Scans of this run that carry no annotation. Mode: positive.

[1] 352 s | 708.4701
<MZ>149.033 158.943 187.076 248.923 256.261 271.154 343.780 421.162 449.141 471.230 479.190 532.236 543.043 569.106 622.024 649.194 661.446 704.932</MZ>
<relInt>48 70 33 50 48 33 37 39 31 41 39 46 31 46 31 31 100 59</relInt>

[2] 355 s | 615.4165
<MZ>87.043 117.071 210.922 226.022 227.923 242.088 243.942 244.925 246.918 247.929 263.941 267.940 287.944 288.937 320.180 336.116 351.939 351.964 355.058 393.966 416.955 435.283 485.314 485.808 515.332 555.081 572.977 573.373 574.359 597.380</MZ>
<relInt>83 75 37 28 27 47 58 45 27 32 45 32 38 32 27 32 40 28 40 73 30 33 32 50 32 45 43 100 37 32</relInt>

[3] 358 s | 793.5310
<MZ>107.913 115.075 220.019 233.182 235.163 245.036 247.129 273.022 318.136 328.252 373.975 418.720 465.343 501.010 503.704 507.137 571.525 704.292 705.730 729.915 731.074 735.335 773.528 790.594 791.015 793.532</MZ>
<relInt>6 13 7 6 8 6 7 6 6 6 6 6 5 6 5 5 5 5 10 11 7 6 5 8 6 100</relInt>

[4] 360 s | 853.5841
<MZ>111.079 145.026 173.793 176.138 202.991 233.236 304.123 378.176 383.218 467.205 513.149 534.003 561.030 589.063 603.408 643.047 681.829 748.007 786.922 787.142 814.060 836.746 849.395 850.038 851.617 853.592</MZ>
<relInt>7 5 9 8 6 9 7 5 6 4 4 5 5 6 5 5 9 4 4 5 4 4 5 5 5 100</relInt>

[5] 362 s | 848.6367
<MZ>99.080 117.094 192.973 195.026 198.969 227.187 249.155 317.754 325.074 350.259 483.413 516.816 643.993 683.075 722.995 724.787 763.000 813.076 824.036 844.395 848.638</MZ>
<relInt>63 60 65 49 81 77 53 49 47 51 63 37 49 47 37 72 44 40 70 81 100</relInt>

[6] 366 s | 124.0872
<MZ>83.057 124.086</MZ>
<relInt>5 100</relInt>

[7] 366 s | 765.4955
<MZ>157.051 171.138 182.019 197.105 229.139 302.073 368.042 487.162 494.134 520.990 572.932 719.455 720.500 722.977 723.518 726.952 761.577 762.542 763.532 765.499</MZ>
<relInt>6 12 14 7 8 6 8 6 9 8 6 7 9 7 8 7 8 7 6 100</relInt>

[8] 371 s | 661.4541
<MZ>194.989 257.907 309.189 339.196 427.213 439.181 491.084 501.024 516.055 658.480 661.445</MZ>
<relInt>6 5 6 6 6 5 7 15 8 6 100</relInt>

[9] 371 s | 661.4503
<MZ>134.030 136.059 208.138 209.114 227.202 315.051 438.026 470.168 474.236 542.782 619.408 620.968 641.109 642.929 658.360 659.138 659.395 659.479 661.446</MZ>
<relInt>6 10 8 7 17 6 5 10 5 6 5 5 5 9 10 6 12 7 100</relInt>

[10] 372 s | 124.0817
<MZ>109.941</MZ>
<relInt>100</relInt>

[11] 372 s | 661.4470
<MZ>86.096 227.203 255.914 319.177 322.283 397.392 405.220 439.037 537.514 565.140 570.737 589.993 628.212 658.479 659.381 661.451</MZ>
<relInt>6 5 5 6 5 6 6 10 6 8 6 8 8 15 10 100</relInt>

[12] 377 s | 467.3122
<MZ>81.028 154.034 175.129 192.010 225.048 227.202 233.171 313.202 320.226 330.033 431.819 446.340 464.277 465.312 467.307</MZ>
<relInt>7 11 10 7 9 13 6 11 9 11 8 9 8 18 100</relInt>

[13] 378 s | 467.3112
<MZ>81.071 89.058 133.970 163.027 186.130 213.024 237.068 242.274 264.925 333.180 344.134 392.910 410.960 411.083 467.306</MZ>
<relInt>7 6 6 4 6 5 6 5 4 5 5 5 7 6 100</relInt>

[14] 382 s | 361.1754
<MZ>109.102 140.125 193.172 195.127 210.942 251.242 286.041 323.185 359.206 359.263 359.374 361.173</MZ>
<relInt>5 9 11 13 11 6 7 7 8 16 8 100</relInt>

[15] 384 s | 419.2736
<MZ>319.224 394.186 394.957 415.055 415.229 417.117</MZ>
<relInt>59 71 47 68 100 47</relInt>

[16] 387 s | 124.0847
<MZ>83.060 113.961 124.086</MZ>
<relInt>5 4 100</relInt>

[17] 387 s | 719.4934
<MZ>139.013 233.070 315.184 347.188 379.800 445.136 568.124 620.191 675.083 682.952 719.496</MZ>
<relInt>7 6 5 6 9 8 7 6 5 10 100</relInt>

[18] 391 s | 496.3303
<MZ>85.103 119.066 183.078 186.124 197.955 227.123 410.154 438.998 454.984 485.343 494.418 494.559 496.328</MZ>
<relInt>5 7 5 13 7 6 5 4 4 5 5 4 100</relInt>

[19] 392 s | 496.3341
<MZ>98.099 168.029 173.076 186.117 187.111 188.155 239.085 252.899 291.862 309.120 319.058 329.819 366.318 375.254 395.216 434.755 439.179 454.973 455.449 463.850 476.294 476.974 494.558</MZ>
<relInt>63 37 60 60 60 49 56 60 51 49 86 53 60 100 51 44 49 67 58 40 51 56 49</relInt>

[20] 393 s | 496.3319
<MZ>99.082 107.964 117.090 144.938 166.083 175.131 186.120 215.146 227.066 234.168 264.931 277.082 301.163 328.834 350.936 356.190 363.199 368.248 381.164 410.875 441.217 463.225 493.313 494.557 496.330</MZ>
<relInt>9 7 15 8 6 5 14 14 6 6 8 5 5 7 4 5 7 7 7 6 8 9 4 12 100</relInt>

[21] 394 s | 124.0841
<MZ>83.059 84.043 107.057 124.086</MZ>
<relInt>13 6 6 100</relInt>

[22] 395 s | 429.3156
<MZ>80.947 221.137 289.175 315.251 324.324 350.886 358.916 381.008 415.208 427.354 429.319</MZ>
<relInt>9 5 8 8 14 8 12 6 6 5 100</relInt>

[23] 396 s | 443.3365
<MZ>107.089 149.131 151.070 155.105 179.087 198.029 359.095 361.025 367.262 375.245 414.336 417.242 424.355 441.326 441.373 443.336</MZ>
<relInt>7 4 3 4 6 6 4 3 5 4 4 4 4 5 5 100</relInt>

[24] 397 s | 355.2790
<MZ>93.036 131.086 158.963 188.025 211.130 215.181 230.132 241.195 307.234 331.277 331.305 349.327 353.178 353.274 355.279</MZ>
<relInt>5 8 6 5 5 5 8 7 5 12 36 11 9 15 100</relInt>

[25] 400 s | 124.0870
<MZ>123.094 124.016 124.040 124.086</MZ>
<relInt>14 5 9 100</relInt>

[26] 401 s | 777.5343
<MZ>117.091 126.093 160.010 190.028 221.137 225.887 267.079 269.023 310.883 327.129 335.257 358.974 367.264 395.176 415.028 461.038 467.096 471.120 475.029 482.236 575.167 612.142 719.772 735.457 744.008 773.921 777.534</MZ>
<relInt>11 7 8 10 8 8 9 7 7 7 5 5 12 5 7 6 9 6 5 5 5 7 11 6 5 6 100</relInt>

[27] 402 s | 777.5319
<MZ>133.085 169.070 216.162 359.145 481.239 519.267 554.137 622.024 623.344 670.976 720.277 731.031 735.463 736.033 736.808 762.193 773.579 775.033 777.530</MZ>
<relInt>12 6 7 5 5 6 6 6 5 6 7 6 6 7 5 5 7 6 100</relInt>

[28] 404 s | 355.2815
<MZ>75.028 77.004 113.079 159.112 216.093 235.167 251.275 263.210 315.288 331.304 332.074 332.275 332.314 338.345 355.280</MZ>
<relInt>4 4 11 2 3 2 4 3 2 27 2 3 8 3 100</relInt>

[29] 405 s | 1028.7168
<MZ>373.316 415.250 444.962 552.544 702.484 720.001 761.002 870.430 893.376 917.433 1024.644 1026.921 1028.716</MZ>
<relInt>13 22 13 15 19 26 13 17 16 22 16 15 100</relInt>

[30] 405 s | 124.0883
<MZ>83.057 124.085</MZ>
<relInt>6 100</relInt>

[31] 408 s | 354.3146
<MZ>77.006 82.942 89.042 93.032 97.049 165.125 195.136 196.160 226.948 230.133 231.167 231.209 313.289 314.292 331.304 332.304 333.855 335.233 349.310 352.177 352.311 354.316</MZ>
<relInt>35 20 23 25 18 19 22 18 15 40 22 20 54 19 100 41 33 12 29 19 16 28</relInt>

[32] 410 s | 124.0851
<MZ>123.057 123.094 124.040 124.086</MZ>
<relInt>7 11 16 100</relInt>

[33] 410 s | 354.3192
<MZ>77.006 81.025 86.094 95.014 99.062 101.040 117.077 125.094 125.138 141.021 161.143 167.104 192.149 235.241 264.233 264.775 291.995 303.778 313.288 314.308 331.256 331.300 332.311 336.283 339.234 354.323</MZ>
<relInt>44 18 16 34 23 32 50 36 36 24 34 20 16 28 26 23 29 22 19 34 19 100 78 22 33 72</relInt>

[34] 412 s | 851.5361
<MZ>87.045 132.997 167.978 203.131 208.941 233.151 283.268 308.167 396.174 430.296 437.312 442.255 499.369 507.510 517.331 550.671 644.026 669.004 704.915 710.097 729.455 747.496 782.158 803.065 805.517 806.004 848.311 848.707 849.359 851.542</MZ>
<relInt>8 12 8 14 6 9 13 6 8 5 7 5 6 5 6 5 9 7 12 7 6 8 6 7 22 9 7 9 7 100</relInt>

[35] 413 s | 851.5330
<MZ>86.094 87.043 169.087 207.002 241.103 285.169 292.213 319.213 510.064 528.167 575.970 614.315 624.070 683.549 713.496 747.507 761.449 790.980 792.445 805.523 806.536 818.010 847.514 847.586 848.543 848.595 848.671 851.536</MZ>
<relInt>9 8 9 5 5 8 10 7 7 5 7 15 4 5 5 7 5 5 6 7 5 6 5 13 5 6 9 100</relInt>

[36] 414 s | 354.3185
<MZ>77.004 117.072 131.090 135.083 145.061 147.081 164.079 164.934 177.125 228.196 297.141 313.200 313.288 315.303 330.874 331.300 332.286 332.912 336.294 348.906</MZ>
<relInt>53 40 31 18 21 16 23 17 12 16 20 16 52 13 16 100 12 11 34 26</relInt>

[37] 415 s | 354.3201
<MZ>77.003 81.070 142.935 145.104 243.112 303.172 313.204 313.285 314.296 314.798 331.299 332.305 336.301 343.828 349.311 352.323 352.389 352.659 354.316</MZ>
<relInt>32 24 10 30 14 14 15 36 12 14 100 47 16 10 29 15 18 12 70</relInt>

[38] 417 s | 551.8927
<MZ>85.101 99.079 117.094 156.990 175.135 186.123 215.141 233.174 242.285 255.160 260.120 268.262 273.695 288.856 321.803 355.788 386.196 418.077 439.848 535.145 543.381 550.358</MZ>
<relInt>20 14 100 14 36 17 12 30 23 10 16 23 27 14 13 17 16 11 13 12 11 14</relInt>

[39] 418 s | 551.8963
<MZ>80.946 115.073 136.078 169.029 186.128 198.969 255.152 261.144 288.070 331.204 341.232 344.218 350.313 419.165 448.846 473.251 485.132 488.342 505.826 533.338 538.950 546.702</MZ>
<relInt>59 100 53 68 82 76 62 50 100 85 56 62 62 76 47 74 50 65 91 74 100 71</relInt>

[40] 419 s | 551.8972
<MZ>81.029 117.085 118.096 140.056 174.082 175.089 175.138 198.853 210.956 215.142 225.059 242.285 244.177 371.219 375.227 379.283 389.245 456.301 487.332 501.037 505.343 511.950 525.407</MZ>
<relInt>63 49 40 40 39 39 77 51 46 60 37 100 60 39 30 49 54 42 65 44 35 35 37</relInt>

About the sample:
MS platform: maXis
Study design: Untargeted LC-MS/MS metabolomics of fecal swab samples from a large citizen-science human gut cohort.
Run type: blank
Project: AmericanGut3K dataset
Keywords: Fecal
MassIVE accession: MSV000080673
